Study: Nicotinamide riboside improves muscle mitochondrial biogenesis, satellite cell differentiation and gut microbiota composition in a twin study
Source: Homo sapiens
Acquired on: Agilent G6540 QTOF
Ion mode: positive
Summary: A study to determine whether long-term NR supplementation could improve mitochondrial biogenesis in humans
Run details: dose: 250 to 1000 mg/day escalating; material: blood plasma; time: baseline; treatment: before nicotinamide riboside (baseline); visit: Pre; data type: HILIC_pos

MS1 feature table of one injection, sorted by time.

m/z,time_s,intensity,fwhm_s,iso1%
146.081,356,4.8e2,7,-
628.497,356,4.5e2,19,-
132.101,357,1.8e3,6,-
311.313,357,6.2e2,5,-
210.160,357,6.0e2,4,-
173.078,357,4.7e2,10,-
358.091,357,4.1e2,16,-
162.113,357,8.9e2,15,-
166.088,357,4.5e2,5,-
128.080,357,4.0e2,7,-
141.065,358,4.3e2,7,-
189.086,359,1.0e3,6,-
538.539,359,5.5e2,12,-
784.526,359,5.0e2,6,-
251.153,359,4.4e2,10,-
147.076,359,1.4e3,5,-
164.029,359,1.3e3,6,-
198.160,359,1.2e3,6,-
436.339,359,6.3e2,9,-
158.156,359,6.2e2,12,-
142.947,359,5.1e2,23,-
114.091,359,4.8e2,3,-
266.225,359,4.6e2,5,-
565.567,359,4.3e2,24,-
56.049,360,1.8e3,3,-
173.091,360,7.2e2,6,-
195.184,360,5.5e2,4,-
322.286,360,4.7e2,20,-
223.217,360,4.7e2,10,-
416.146,360,4.6e2,6,-
309.229,360,3.9e2,6,-
424.363,361,1.4e3,43,-
171.077,361,1.1e3,13,-
155.081,361,7.5e2,10,-
243.286,361,5.0e2,18,-
225.130,361,6.6e2,15,-
242.220,361,4.9e2,12,-
203.113,362,1.7e3,3,-
226.179,362,6.5e2,6,-
187.107,362,5.7e2,8,-
209.135,362,4.0e2,7,-
663.453,362,1.4e3,29,-
196.124,362,5.2e2,10,-
224.176,362,4.6e2,5,-
209.138,362,4.2e2,7,-
134.966,363,5.4e2,3,-
184.073,364,2.0e3,2,-
310.311,364,1.9e3,87,-
439.383,364,7.8e2,51,-
336.313,364,6.8e2,6,-
181.133,364,4.9e2,15,-
708.502,364,4.3e2,7,-
615.487,364,4.3e2,4,-
679.511,364,4.1e2,9,-
317.054,364,3.9e2,6,-
308.294,365,7.9e2,34,-
312.326,365,5.6e2,20,-
413.266,365,5.4e2,20,-
295.215,365,4.9e2,4,-
309.227,365,3.9e2,10,-
923.011,365,9.5e2,22,-
187.058,365,5.6e2,12,-
227.155,365,5.2e2,4,-
557.444,365,4.3e2,28,-
189.087,366,5.3e2,5,-
138.059,366,5.2e2,6,-
572.233,366,4.6e2,3,-
644.494,366,4.0e2,29,-
381.338,366,3.8e2,5,-
382.379,367,1.3e3,13,-
156.113,367,4.6e2,10,-
125.986,367,4.4e2,9,-
176.102,367,4.3e2,4,-
180.086,367,8.8e2,12,-
139.049,367,6.0e2,3,-
225.130,367,5.5e2,10,-
212.177,367,4.1e2,5,-
367.149,368,1.3e3,2,-
212.146,368,8.5e2,16,-
226.161,368,6.3e2,9,-
453.398,368,4.5e2,17,-
90.935,368,4.7e2,34,-
282.279,368,4.4e2,19,-
136.112,369,6.1e2,15,-
195.184,369,5.5e2,5,-
378.327,369,4.7e2,7,-
428.340,369,4.6e2,9,-
391.340,369,4.2e2,15,-
242.223,369,3.8e2,3,-
152.038,370,1.0e3,2,-
336.318,370,6.7e2,12,-
226.179,370,5.9e2,7,-
133.075,370,4.1e2,6,-
88.040,370,3.7e2,3,-
227.176,370,6.6e2,5,-
336.312,370,5.2e2,6,-
103.050,370,4.1e2,10,-
527.434,371,6.8e2,22,-
171.148,371,6.1e2,11,-
398.375,371,4.9e2,2,-
